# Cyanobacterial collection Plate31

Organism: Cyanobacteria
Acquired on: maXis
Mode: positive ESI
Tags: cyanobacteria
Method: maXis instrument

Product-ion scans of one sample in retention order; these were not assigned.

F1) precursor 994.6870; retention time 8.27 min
strong (>30%): 336.2499
medium (5-30%): 333.2374 334.2461 337.2548 338.2682 346.2740 347.2696 450.3112 669.5549 681.4016 682.4154 683.4186
weak (<5%): 175.0501 326.3827 347.1581 478.7732 671.5601 991.6377

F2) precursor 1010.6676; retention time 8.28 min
strong (>30%): 346.2722 347.2774 683.4223
medium (5-30%): 117.9656 219.1412 324.3078 348.2778 352.2361 451.2874 470.1034 622.3947 681.4157 682.4019 685.2477 697.4031 1006.6813 1007.6928 1010.6666

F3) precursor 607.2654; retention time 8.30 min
strong (>30%): 336.2633 463.2127 477.2231 478.2079 486.2113 490.2275 503.2444 515.2475 521.2441 531.2316 547.2301 549.2396 550.2535 559.2361 560.2335 591.2418 591.2781 592.2663

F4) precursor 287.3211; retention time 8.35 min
strong (>30%): 127.1450 163.1140 166.1272 168.1005 194.0564 195.0335 235.1593 237.1136 275.0640 285.2658

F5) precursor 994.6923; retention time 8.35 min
strong (>30%): 336.2505
medium (5-30%): 103.0586 221.1531 301.2121 303.2050 322.1039 325.9838 337.2583 338.2624 346.2748 642.2196 667.4331 669.2442 669.6098 681.4172 760.3290 775.0631 991.0051

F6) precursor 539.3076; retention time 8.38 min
strong (>30%): 130.8951 150.1006 158.0519 160.9755 228.1196 234.0554 253.1396 260.1153 260.2180 272.1370 274.7963 276.0977 296.2651 400.2481 417.7271 518.4149 534.6527 537.5809

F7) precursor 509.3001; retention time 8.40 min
strong (>30%): 93.1059 109.1008 128.0576 172.0871 174.1006 202.0578 229.9087 248.0703 277.2133 287.3108 314.3496 318.2501 336.2389 398.1565 449.1162 478.3154 480.3154 497.8498

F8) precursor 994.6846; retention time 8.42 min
strong (>30%): 336.2496
medium (5-30%): 182.0813 300.1936 318.2431 333.2508 337.2554 339.1869 346.2646 553.2405 621.3878 678.4391 681.4096 682.4305 683.3864 708.4307 776.2205 815.3946 925.5660

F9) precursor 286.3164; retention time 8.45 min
strong (>30%): 81.0863 123.0643 142.9245 174.1187 185.1743 227.9299 257.1670 263.7772 284.2931
medium (5-30%): 148.9031 167.0668 167.1388 180.0056 184.9983 216.9305 220.9443 240.9343 273.0073

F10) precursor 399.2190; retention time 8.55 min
strong (>30%): 109.1135 122.0579 150.1204 153.0880 156.1368 156.8214 210.0888 231.1269 243.0740 286.3137 297.9948 299.0952 299.2294 307.9749 310.3054 351.3090 355.2704 379.3391

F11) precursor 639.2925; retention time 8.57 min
strong (>30%): 318.2364 346.2733 479.2411 493.2648 534.2373 537.2485 551.2487 552.2711 553.2792
medium (5-30%): 317.2214 347.2886 520.2381 523.2310 524.2635 538.2576 547.2372 554.2740 579.2393

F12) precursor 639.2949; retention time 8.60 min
strong (>30%): 552.2762 639.2875
medium (5-30%): 179.1072 312.1692 318.2348 319.2303 336.2465 346.2761 347.2776 475.2150 479.2406 493.2511 537.2301 538.2579 551.2514 553.2753 637.2858 637.4312
